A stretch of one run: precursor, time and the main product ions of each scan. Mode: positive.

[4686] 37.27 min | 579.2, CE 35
m/z 287.1 [63]; 433.0 [1000]; 434.0 [47]

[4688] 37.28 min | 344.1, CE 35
m/z 177.1 [246]; 325.9 [118]; 326.8 [1000]; 328.2 [39]

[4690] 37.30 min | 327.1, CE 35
m/z 133.0 [24]; 177.1 [1000]; 250.9 [39]; 269.2 [86]; 282.0 [23]; 283.2 [592]; 284.1 [21]; 309.2 [34]

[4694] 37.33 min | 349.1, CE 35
m/z 145.2 [33]; 155.1 [51]; 173.0 [473]; 174.1 [23]; 177.2 [95]; 178.2 [25]; 199.1 [367]; 200.1 [55]; 217.0 [287]; 218.1 [62]; 287.2 [57]; 303.1 [183]; 304.0 [41]; 331.1 [1000]; 332.1 [186]

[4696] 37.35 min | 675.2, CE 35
m/z 233.3 [28]; 297.1 [58]; 299.2 [33]; 349.1 [1000]; 511.3 [30]; 543.2 [24]; 632.7 [21]; 655.2 [32]; 657.2 [50]

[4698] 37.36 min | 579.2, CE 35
m/z 287.2 [78]; 433.0 [1000]; 434.0 [55]

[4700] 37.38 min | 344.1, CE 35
m/z 177.1 [279]; 326.1 [143]; 326.9 [1000]; 328.1 [30]

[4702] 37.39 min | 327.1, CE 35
m/z 177.1 [1000]; 250.9 [33]; 269.3 [56]; 282.3 [29]; 283.2 [459]; 309.1 [26]

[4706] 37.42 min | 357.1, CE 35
m/z 207.1 [1000]; 311.1 [179]; 312.1 [41]

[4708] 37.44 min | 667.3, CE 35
m/z 337.2 [23]; 452.2 [50]; 478.0 [42]; 510.2 [1000]; 511.2 [264]; 558.7 [36]; 575.3 [22]; 599.2 [20]; 607.2 [36]; 617.1 [33]; 631.2 [214]; 632.2 [62]; 634.6 [21]; 635.2 [230]; 636.3 [91]; 649.1 [60]; 650.3 [24]

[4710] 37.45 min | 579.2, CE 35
m/z 287.1 [112]; 433.0 [1000]; 434.0 [90]; 549.6 [21]

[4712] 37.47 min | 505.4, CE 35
m/z 271.2 [873]; 343.1 [126]; 353.2 [145]; 365.3 [144]; 373.8 [349]; 384.7 [117]; 416.5 [120]; 438.0 [128]; 443.2 [182]; 444.8 [254]; 459.2 [1000]; 460.2 [298]; 461.0 [121]; 463.1 [216]; 466.0 [132]; 468.7 [160]; 486.0 [415]; 487.2 [626]; 488.2 [234]; 489.2 [135]; 495.2 [123]; 495.9 [175]

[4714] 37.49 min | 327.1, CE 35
m/z 177.0 [1000]; 283.1 [104]; 309.1 [28]

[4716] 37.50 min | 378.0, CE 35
m/z 308.0 [43]; 309.2 [215]; 310.0 [1000]; 311.1 [125]

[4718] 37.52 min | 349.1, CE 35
m/z 155.1 [248]; 173.1 [897]; 174.1 [39]; 177.2 [179]; 180.3 [21]; 199.1 [760]; 200.0 [92]; 217.0 [166]; 232.0 [56]; 249.0 [29]; 250.4 [34]; 287.2 [117]; 303.2 [400]; 303.9 [53]; 307.7 [28]; 309.0 [35]; 314.2 [100]; 325.2 [27]; 329.4 [65]; 331.0 [1000]; 332.1 [145]

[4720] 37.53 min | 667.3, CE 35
m/z 452.3 [49]; 478.1 [39]; 496.1 [22]; 510.2 [1000]; 511.3 [296]; 558.6 [91]; 607.1 [25]; 617.2 [42]; 618.3 [31]; 631.2 [229]; 632.2 [60]; 633.3 [21]; 634.6 [38]; 635.2 [281]; 636.2 [90]; 648.4 [26]; 649.2 [43]; 650.3 [31]

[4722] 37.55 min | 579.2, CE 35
m/z 287.1 [136]; 433.0 [1000]; 434.0 [137]

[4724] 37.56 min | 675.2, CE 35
m/z 297.1 [32]; 349.0 [1000]; 543.1 [40]; 657.1 [40]

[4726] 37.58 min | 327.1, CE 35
m/z 177.1 [1000]; 309.2 [26]

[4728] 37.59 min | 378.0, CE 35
m/z 308.0 [62]; 309.2 [242]; 310.0 [1000]; 310.9 [139]

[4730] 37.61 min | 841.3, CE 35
m/z 287.1 [971]; 433.0 [1000]; 595.1 [25]; 695.0 [30]

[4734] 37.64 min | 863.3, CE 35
m/z 431.2 [181]; 432.2 [30]; 717.2 [1000]; 718.2 [345]; 719.3 [35]

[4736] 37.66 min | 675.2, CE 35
m/z 297.2 [27]; 349.1 [1000]; 543.1 [35]; 657.1 [41]

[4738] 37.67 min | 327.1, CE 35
m/z 177.1 [1000]; 309.1 [28]

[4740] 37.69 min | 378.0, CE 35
m/z 308.2 [72]; 309.2 [236]; 310.0 [1000]; 311.0 [144]

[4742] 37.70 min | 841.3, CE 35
m/z 287.1 [955]; 433.0 [1000]; 695.1 [30]

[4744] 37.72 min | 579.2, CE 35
m/z 287.0 [85]; 367.3 [27]; 433.0 [1000]; 434.0 [61]; 549.4 [30]; 569.6 [27]

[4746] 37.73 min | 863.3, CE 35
m/z 431.2 [197]; 432.3 [31]; 717.2 [1000]; 718.2 [338]; 719.2 [47]

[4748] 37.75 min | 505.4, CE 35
m/z 221.2 [358]; 239.0 [305]; 255.1 [283]; 256.2 [366]; 271.3 [827]; 367.4 [188]; 373.4 [343]; 409.0 [195]; 424.7 [439]; 431.9 [217]; 458.2 [353]; 459.3 [920]; 460.2 [224]; 468.3 [311]; 468.9 [589]; 469.6 [257]; 471.6 [196]; 479.8 [202]; 486.1 [429]; 486.9 [1000]; 488.1 [359]; 494.5 [222]

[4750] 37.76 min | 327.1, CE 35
m/z 177.0 [1000]; 283.2 [95]; 309.0 [32]

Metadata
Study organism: Lotus japonicus
MS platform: LTQ-FT (Thermo Fisher Scientific)
Run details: organism: Lotus japonicus; tissue: leaf; ecotype: MG-20
Title: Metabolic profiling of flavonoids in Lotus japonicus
